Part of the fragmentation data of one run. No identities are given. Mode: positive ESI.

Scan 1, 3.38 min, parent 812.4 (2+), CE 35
667.4,14
680.2,19
681.2,56
724.1,11
737.1,53
737.9,100
789.5,26
794.7,13
1166.6,11
1167.5,11

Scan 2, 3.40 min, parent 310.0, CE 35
177.2,5
202.0,9
204.0,19
209.1,6
244.1,28
245.2,8
246.1,61
247.1,9
268.0,50
282.0,100

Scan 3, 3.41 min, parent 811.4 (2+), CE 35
666.5,10
680.1,39
680.9,12
722.7,11
736.8,100
788.3,14
793.6,8
1066.4,6
1164.5,10
1165.5,17

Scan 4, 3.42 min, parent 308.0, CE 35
175.0,9
202.1,26
208.1,8
209.2,11
244.0,87
245.1,13
266.0,47
280.0,100

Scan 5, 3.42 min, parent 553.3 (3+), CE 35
541.8,20
575.4,35
621.8,26
631.9,44
676.6,29
682.0,16
690.5,100
701.6,17
733.0,26
747.1,17

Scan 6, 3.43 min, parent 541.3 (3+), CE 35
491.4,14
509.7,12
525.7,5
680.0,5
736.5,100

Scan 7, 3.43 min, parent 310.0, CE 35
177.1,6
202.1,9
204.0,18
209.2,5
244.1,27
245.2,8
246.1,49
247.1,8
268.0,40
282.1,100

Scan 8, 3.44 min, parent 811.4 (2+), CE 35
666.2,14
680.2,51
680.9,15
722.7,14
736.8,100
737.5,34
788.5,26
1164.6,12
1165.5,21
1222.5,9

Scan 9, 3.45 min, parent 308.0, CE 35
175.1,7
202.1,27
208.1,7
209.1,8
244.1,83
245.1,13
265.9,47
280.0,100

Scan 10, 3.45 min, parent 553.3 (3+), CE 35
451.5,21
533.6,33
542.0,52
575.3,16
621.7,13
622.7,13
632.0,41
676.4,21
690.4,100
757.2,14

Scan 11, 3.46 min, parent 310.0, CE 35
177.1,5
202.0,9
204.0,19
209.1,6
244.1,31
245.1,9
246.1,67
247.1,9
268.0,58
282.0,100

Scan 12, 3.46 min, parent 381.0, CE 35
312.0,31
313.0,100

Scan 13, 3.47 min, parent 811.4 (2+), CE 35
666.2,16
680.2,57
680.9,11
722.7,11
736.3,28
737.0,100
788.3,18
793.9,8
1164.5,10
1165.5,17

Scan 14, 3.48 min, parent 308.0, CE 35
175.1,8
202.0,33
208.1,9
209.2,8
244.0,85
245.1,13
265.9,57
280.1,100

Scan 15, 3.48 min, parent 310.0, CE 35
177.1,7
202.0,8
204.0,18
209.2,6
244.1,24
245.2,5
246.0,54
247.0,10
267.9,50
282.0,100

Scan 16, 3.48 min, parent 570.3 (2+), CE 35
483.0,4
505.8,5
539.6,7
541.5,100
561.6,14

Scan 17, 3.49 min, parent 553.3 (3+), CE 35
490.1,41
532.3,37
541.6,43
542.3,62
575.6,40
621.9,51
632.0,100
690.4,100
733.1,45
747.0,45

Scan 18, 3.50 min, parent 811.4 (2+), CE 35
666.2,11
680.2,52
681.0,14
722.7,12
736.8,100
737.5,32
788.3,14
793.7,11
1164.5,10
1165.5,20

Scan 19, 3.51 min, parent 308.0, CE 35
175.2,8
180.2,4
202.0,29
208.1,8
209.2,11
244.1,93
245.2,13
266.0,53
280.0,100

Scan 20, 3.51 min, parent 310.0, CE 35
177.1,4
202.1,11
204.1,19
209.1,9
244.0,26
245.3,7
246.0,58
247.1,10
267.9,61
282.1,100

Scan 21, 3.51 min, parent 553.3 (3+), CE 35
426.0,36
538.4,38
541.7,64
575.4,51
622.0,37
631.9,100
676.4,59
690.2,95
691.1,70
733.0,44

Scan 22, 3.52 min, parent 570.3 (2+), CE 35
505.9,7
539.6,8
541.5,100
561.6,13

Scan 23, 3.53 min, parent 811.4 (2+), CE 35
666.1,13
680.1,52
681.0,10
722.7,14
736.6,100
737.4,19
788.2,18
793.6,10
1164.5,14
1165.5,13

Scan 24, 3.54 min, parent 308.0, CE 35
175.1,9
202.1,26
208.1,9
209.2,7
244.1,93
245.1,13
266.0,49
280.1,100

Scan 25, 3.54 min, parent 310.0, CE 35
177.1,6
202.1,11
204.0,19
209.2,6
244.0,28
245.2,9
246.1,56
247.1,8
267.9,52
282.0,100

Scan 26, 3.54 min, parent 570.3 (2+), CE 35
483.0,5
491.9,5
506.0,7
539.6,8
541.5,100
561.5,11

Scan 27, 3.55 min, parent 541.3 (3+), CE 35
491.3,24
498.0,12
509.7,20
525.4,12
680.1,16
736.2,100
737.0,95

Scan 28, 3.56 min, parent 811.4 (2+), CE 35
666.2,16
680.2,48
680.9,13
722.9,19
736.7,100
737.5,34
788.5,22
1164.6,10
1165.5,17
1222.5,11

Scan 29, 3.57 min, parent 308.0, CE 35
175.1,9
202.0,29
208.1,8
209.1,7
244.1,93
245.0,13
265.9,50
280.0,100

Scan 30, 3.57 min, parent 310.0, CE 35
177.0,5
202.0,8
204.1,18
208.1,5
244.1,30
245.3,8
246.0,53
247.1,6
267.9,49
282.1,100

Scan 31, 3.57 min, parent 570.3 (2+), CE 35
482.9,6
506.0,6
539.5,7
541.5,100
561.6,14

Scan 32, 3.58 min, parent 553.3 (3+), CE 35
425.9,33
468.6,36
541.9,66
575.4,58
631.7,100
632.3,35
676.3,50
690.3,69
701.9,39
733.3,32

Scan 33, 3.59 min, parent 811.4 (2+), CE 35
666.6,11
680.3,40
681.0,14
722.7,15
723.5,6
736.9,100
788.5,12
793.4,7
1165.5,15
1222.6,7

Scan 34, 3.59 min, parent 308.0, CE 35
175.1,10
180.1,4
202.0,29
208.1,8
209.2,11
244.1,97
245.1,15
266.0,50
280.0,100

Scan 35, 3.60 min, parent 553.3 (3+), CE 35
425.9,25
533.5,26
541.9,37
575.5,41
621.9,37
632.0,63
676.5,27
690.5,100
701.4,25
733.1,30

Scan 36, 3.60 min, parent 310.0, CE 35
177.0,7
202.1,7
204.0,19
208.2,5
209.2,5
244.1,29
246.0,72
247.1,9
267.9,50
282.1,100

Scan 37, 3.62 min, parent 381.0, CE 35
312.1,41
313.0,100

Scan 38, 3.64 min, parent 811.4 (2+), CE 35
666.6,10
679.8,16
680.5,49
722.8,15
736.7,100
737.4,28
788.4,21
793.4,9
1164.5,10
1165.5,17

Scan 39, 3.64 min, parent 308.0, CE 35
175.1,9
180.2,4
202.0,29
208.1,8
209.2,9
244.1,86
245.0,11
266.0,48
280.0,100

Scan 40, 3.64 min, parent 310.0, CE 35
177.1,7
202.0,9
204.1,17
209.1,6
244.1,27
245.2,7
246.1,49
247.0,10
267.9,50
282.1,100

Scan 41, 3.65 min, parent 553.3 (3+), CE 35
451.4,37
457.0,46
460.8,39
533.9,44
542.3,33
575.5,44
632.1,100
676.6,40
690.2,93
691.0,70

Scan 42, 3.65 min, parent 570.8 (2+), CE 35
483.0,6
505.8,5
539.3,4
541.5,100
542.3,11
561.6,16

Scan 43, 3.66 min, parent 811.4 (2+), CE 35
666.3,16
680.2,46
681.0,16
722.8,15
736.7,100
737.5,25
788.5,21
793.6,12
1165.5,17
1222.6,9

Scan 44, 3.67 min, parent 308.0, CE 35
175.0,8
202.1,30
208.1,8
209.2,10
244.0,88
245.1,11
266.0,51
280.0,100

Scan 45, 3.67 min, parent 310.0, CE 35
177.0,6
202.0,12
204.1,21
209.1,6
244.1,37
245.2,9
246.1,64
247.2,10
267.9,54
282.1,100

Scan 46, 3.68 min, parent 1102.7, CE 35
485.2,16
486.3,27
487.1,9
647.4,21
648.4,33
665.3,93
666.3,100
893.5,9
1044.5,14
1084.6,61

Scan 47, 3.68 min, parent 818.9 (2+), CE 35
666.0,27
680.0,100
736.2,48
736.8,51
744.6,30
778.0,97
786.3,89
786.9,71
1164.5,49
1165.5,34

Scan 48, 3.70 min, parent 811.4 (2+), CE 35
666.1,19
680.1,75
680.9,21
722.7,20
736.4,75
737.2,100
788.2,24
1164.5,16
1165.5,22
1222.5,12

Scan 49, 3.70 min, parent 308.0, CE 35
175.0,10
202.0,29
208.1,7
209.2,8
244.1,90
245.1,13
265.9,49
280.0,100

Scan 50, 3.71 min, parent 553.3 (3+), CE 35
425.9,25
489.7,24
541.6,53
575.3,34
632.0,97
676.5,39
690.2,100
690.9,49
701.6,46
733.0,35

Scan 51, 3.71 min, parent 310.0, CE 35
177.1,9
202.1,10
204.1,19
209.2,7
244.1,32
245.2,8
246.1,63
247.1,9
268.0,52
282.0,100

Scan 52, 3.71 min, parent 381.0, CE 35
312.0,32
313.0,100

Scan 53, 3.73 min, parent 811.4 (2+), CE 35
666.2,12
680.2,42
681.0,10
722.8,12
736.3,10
737.0,100
788.4,17
793.5,9
1066.5,6
1165.5,14

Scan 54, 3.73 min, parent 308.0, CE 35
175.1,8
202.1,25
208.1,8
209.2,8
244.1,84
245.0,13
265.9,52
280.0,100

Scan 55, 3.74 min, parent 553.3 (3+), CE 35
457.1,30
533.6,28
541.7,49
575.5,57
622.0,28
631.8,53
676.2,38
690.2,89
691.0,100
732.8,26

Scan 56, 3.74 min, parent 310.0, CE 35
202.0,8
204.1,19
208.2,5
209.2,5
244.1,27
245.1,5
246.1,58
247.2,7
268.0,52
282.1,100

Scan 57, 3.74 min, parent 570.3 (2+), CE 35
483.0,6
492.0,4
505.8,5
539.5,6
541.5,100
561.5,13

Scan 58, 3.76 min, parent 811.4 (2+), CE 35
666.4,15
680.2,56
681.0,14
723.0,16
736.7,100
737.5,33
788.5,25
793.6,12
1164.5,11
1165.5,18

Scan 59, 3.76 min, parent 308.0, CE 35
175.1,10
202.0,30
208.1,7
209.1,9
244.1,89
245.1,12
266.0,50
280.0,100

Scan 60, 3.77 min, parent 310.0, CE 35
177.1,8
202.0,9
204.0,20
209.2,5
244.0,32
245.2,8
246.1,60
247.0,7
268.0,55
282.1,100

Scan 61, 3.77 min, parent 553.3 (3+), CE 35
457.0,23
538.6,19
541.7,38
575.6,38
630.6,20
632.0,43
690.5,100
701.5,27
733.0,26
747.1,19

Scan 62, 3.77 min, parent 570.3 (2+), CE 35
483.0,5
492.0,6
506.0,8
539.4,5
541.5,100
561.3,8
562.0,5

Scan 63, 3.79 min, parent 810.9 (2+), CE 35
666.1,26
680.0,88
722.5,32
736.3,100
736.9,79
788.1,30
793.2,13
1065.5,15
1164.4,29
1165.5,19

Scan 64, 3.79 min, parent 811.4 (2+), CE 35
666.1,14
679.8,11
680.5,59
722.8,14
736.8,100
737.4,32
788.5,22
793.6,11
1165.4,20
1222.5,9

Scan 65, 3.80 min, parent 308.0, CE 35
175.0,7
202.0,28
208.1,7
209.1,8
244.1,83
245.1,12
266.0,49
280.0,100

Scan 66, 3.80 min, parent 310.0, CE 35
202.1,9
204.0,17
209.2,5
240.0,4
244.0,27
245.1,7
246.1,54
247.1,9
267.9,49
282.0,100

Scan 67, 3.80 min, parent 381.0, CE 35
312.0,43
313.0,100

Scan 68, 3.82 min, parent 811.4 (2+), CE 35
666.1,13
680.1,57
680.9,15
722.7,14
736.3,37
737.0,100
788.2,19
793.6,9
1164.5,13
1165.5,15

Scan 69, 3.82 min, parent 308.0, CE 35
175.1,8
202.1,30
208.1,8
209.3,10
244.0,93
245.1,15
265.9,50
280.1,100

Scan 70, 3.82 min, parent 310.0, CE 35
177.0,7
202.1,9
204.1,16
208.2,5
209.2,5
244.2,30
246.0,63
247.1,11
267.9,52
282.0,100

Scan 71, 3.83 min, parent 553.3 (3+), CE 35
460.7,24
533.7,25
541.7,49
542.4,35
575.4,47
621.6,32
632.0,66
676.5,35
690.5,100
733.0,43

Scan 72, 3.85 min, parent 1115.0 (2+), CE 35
523.3,49
979.9,28
1056.5,100
1097.2,98

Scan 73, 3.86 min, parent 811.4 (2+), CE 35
666.2,13
680.2,45
680.9,16
723.0,16
736.8,100
737.5,29
788.5,23
793.5,7
1164.7,11
1165.5,18

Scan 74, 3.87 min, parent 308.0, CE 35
175.0,10
202.1,27
208.1,8
209.1,10
244.1,93
245.0,14
265.9,46
280.0,100

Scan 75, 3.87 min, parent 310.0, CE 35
177.1,5
202.0,10
204.0,16
209.1,6
244.1,27
245.2,8
246.1,54
247.0,6
267.9,45
282.0,100

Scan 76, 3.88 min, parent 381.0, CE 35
312.0,47
312.9,100

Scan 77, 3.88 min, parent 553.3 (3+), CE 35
460.7,22
533.6,34
541.7,26
575.3,36
622.0,26
631.8,35
676.3,23
690.5,100
701.2,18
733.0,23

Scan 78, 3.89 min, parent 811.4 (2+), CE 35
666.2,11
680.3,59
722.8,10
736.9,100
788.5,21
794.0,7
1066.5,7
1164.4,6
1165.5,16
1222.6,7

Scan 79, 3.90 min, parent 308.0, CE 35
175.0,8
180.1,4
202.1,26
208.1,9
209.2,9
244.1,85
245.2,11
266.0,47
280.0,100

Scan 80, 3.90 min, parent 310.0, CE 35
177.1,6
202.0,10
204.0,18
209.2,6
244.1,28
245.3,10
246.1,55
247.1,8
268.0,48
282.0,100

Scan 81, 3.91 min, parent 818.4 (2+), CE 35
666.1,19
680.0,49
736.2,40
737.0,21
744.5,16
778.0,53
786.6,100
801.1,19
1065.5,15
1164.5,38

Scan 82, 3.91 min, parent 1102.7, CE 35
485.3,19
486.2,13
647.4,16
648.4,23
665.3,56
666.3,100
971.4,9
1044.2,27
1074.5,8
1084.6,30

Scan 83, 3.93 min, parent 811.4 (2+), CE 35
666.4,13
679.9,11
680.6,48
722.7,12
728.2,7
736.9,100
788.5,24
793.6,8
1165.5,15
1166.6,7

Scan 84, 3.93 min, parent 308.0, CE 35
175.1,7
202.1,25
208.2,7
209.1,9
244.1,96
245.1,14
266.0,49
280.0,100

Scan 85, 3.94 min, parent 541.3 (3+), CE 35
491.3,10
509.6,9
525.3,6
680.1,4
736.5,100
737.5,5

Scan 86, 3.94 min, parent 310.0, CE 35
177.1,5
202.0,11
204.0,21
208.1,5
209.1,6
244.0,30
246.0,67
247.1,9
268.0,55
281.9,100

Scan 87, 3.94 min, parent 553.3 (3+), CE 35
457.4,30
460.8,33
533.9,36
541.5,59
542.1,31
623.0,36
632.0,100
690.3,76
691.0,58
733.1,72

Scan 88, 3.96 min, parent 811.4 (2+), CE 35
666.1,14
679.8,18
680.4,47
723.1,9
736.7,100
737.4,20
788.5,20
1164.5,11
1165.5,17
1222.5,7

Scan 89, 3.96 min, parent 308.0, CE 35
175.1,9
202.0,28
208.1,8
209.2,11
244.1,85
245.1,14
266.0,51
280.0,100

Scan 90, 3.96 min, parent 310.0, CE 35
177.0,6
202.1,8
204.0,17
208.2,6
209.1,6
244.1,30
245.9,59
247.1,8
268.0,47
282.1,100

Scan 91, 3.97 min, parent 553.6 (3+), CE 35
425.9,27
542.0,44
575.5,38
621.9,28
632.4,40
676.5,53
690.5,100
691.2,25
701.6,30
733.0,40

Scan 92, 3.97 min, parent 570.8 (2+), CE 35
483.0,6
505.9,9
539.5,7
541.5,100
542.3,12
561.5,12

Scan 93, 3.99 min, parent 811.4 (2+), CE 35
666.2,14
680.4,75
723.0,18
736.7,100
737.5,25
788.5,16
1066.5,9
1164.7,8
1165.7,19
1222.6,8

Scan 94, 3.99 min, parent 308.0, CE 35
175.1,9
202.1,27
208.1,8
209.1,9
244.0,86
245.1,12
266.0,47
280.0,100

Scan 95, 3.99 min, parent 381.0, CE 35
312.0,32
313.0,100

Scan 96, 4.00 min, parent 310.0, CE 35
202.0,9
204.1,19
208.2,5
209.1,6
244.1,33
245.2,4
246.1,52
247.1,8
267.9,48
282.0,100

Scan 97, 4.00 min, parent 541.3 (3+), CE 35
491.3,11
497.9,5
509.6,8
525.6,5
680.0,5
736.5,100

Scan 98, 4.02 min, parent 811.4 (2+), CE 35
666.4,12
680.2,46
680.9,18
722.7,12
736.8,100
737.5,41
788.3,15
789.0,9
793.6,10
1165.5,17

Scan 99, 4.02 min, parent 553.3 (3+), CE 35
426.0,26
533.5,17
542.1,26
575.5,21
621.9,16
631.9,47
676.5,21
681.8,22
690.5,100
701.5,30

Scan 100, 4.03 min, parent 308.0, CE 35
175.1,10
202.1,31
208.1,7
209.2,10
244.1,94
245.1,14
266.0,42
280.0,100

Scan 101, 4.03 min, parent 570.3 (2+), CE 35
483.0,5
492.0,6
505.8,5
539.4,6
541.5,100
561.5,13

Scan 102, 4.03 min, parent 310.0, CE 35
177.1,8
202.0,9
204.0,19
209.2,6
244.1,32
245.1,6
246.0,65
247.1,10
268.0,52
282.0,100

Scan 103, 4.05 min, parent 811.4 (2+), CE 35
666.5,12
680.2,60
681.0,16
722.7,15
736.7,100
737.5,31
788.2,16
1164.6,10
1165.6,20
1222.6,9

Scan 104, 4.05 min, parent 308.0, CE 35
175.1,9
202.1,29
208.1,9
209.2,8
244.1,88
245.1,13
266.0,47
280.0,100

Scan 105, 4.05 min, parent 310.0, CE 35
177.0,7
202.1,8
204.1,18
209.2,6
244.1,28
245.2,7
246.1,57
247.1,9
268.0,52
282.0,100

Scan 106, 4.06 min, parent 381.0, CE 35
312.0,33
313.0,100

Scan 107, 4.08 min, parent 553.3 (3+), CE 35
466.3,32
481.5,29
538.2,48
541.9,42
547.6,44
621.8,27
632.0,73
682.1,28
690.5,100
691.5,38

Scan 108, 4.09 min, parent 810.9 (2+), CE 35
666.0,24
679.8,53
680.6,46
722.6,27
736.3,100
737.0,79
788.1,24
793.2,14
1164.5,30
1165.5,15

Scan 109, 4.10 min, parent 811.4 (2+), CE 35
666.4,11
679.8,10
680.6,49
722.7,10
736.9,100
788.5,17
793.6,10
1164.6,7
1165.5,13
1222.6,6

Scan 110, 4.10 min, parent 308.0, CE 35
175.2,8
202.0,27
208.1,7
209.2,9
244.1,88
245.1,11
265.9,52
280.1,100

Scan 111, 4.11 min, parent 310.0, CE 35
177.1,7
202.0,10
204.0,18
209.1,8
244.1,30
245.1,7
246.1,60
247.0,9
268.0,56
282.0,100

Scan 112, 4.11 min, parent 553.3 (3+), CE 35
425.7,17
541.8,36
575.4,33
632.0,49
676.6,25
681.5,28
690.5,100
691.4,18
701.6,20
733.2,28

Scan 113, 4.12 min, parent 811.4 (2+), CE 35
666.4,29
680.2,78
680.9,22
722.9,23
736.7,100
737.5,50
788.5,31
1164.8,17
1165.6,23
1222.6,11

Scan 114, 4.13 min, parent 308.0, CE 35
175.1,7
202.1,26
208.2,6
209.1,9
244.1,87
245.2,13
265.9,45
280.0,100

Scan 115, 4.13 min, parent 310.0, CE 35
177.1,5
202.1,10
204.1,18
209.2,6
244.1,30
245.2,6
246.1,61
247.0,8
267.9,47
282.0,100

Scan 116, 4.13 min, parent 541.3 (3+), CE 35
491.3,13
509.6,9
525.7,5
680.0,7
736.5,100

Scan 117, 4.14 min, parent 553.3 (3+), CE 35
425.7,18
456.9,25
481.2,28
538.4,17
541.6,22
621.7,16
632.1,72
676.6,31
690.5,100
733.1,34

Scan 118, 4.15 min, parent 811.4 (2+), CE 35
666.2,18
680.4,80
722.8,15
736.7,100
737.5,37
788.5,22
793.6,10
1164.5,8
1165.5,20
1222.5,8

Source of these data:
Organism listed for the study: Spinacia oleracea
Instrument: LTQ-FT (Thermo Fisher Scientific)
Sample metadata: organism: Spinacia oleracea; cultivar: Kanaji; tissue: leaf
Study: Comparison of leaf metabolites among spinach varieties
Repository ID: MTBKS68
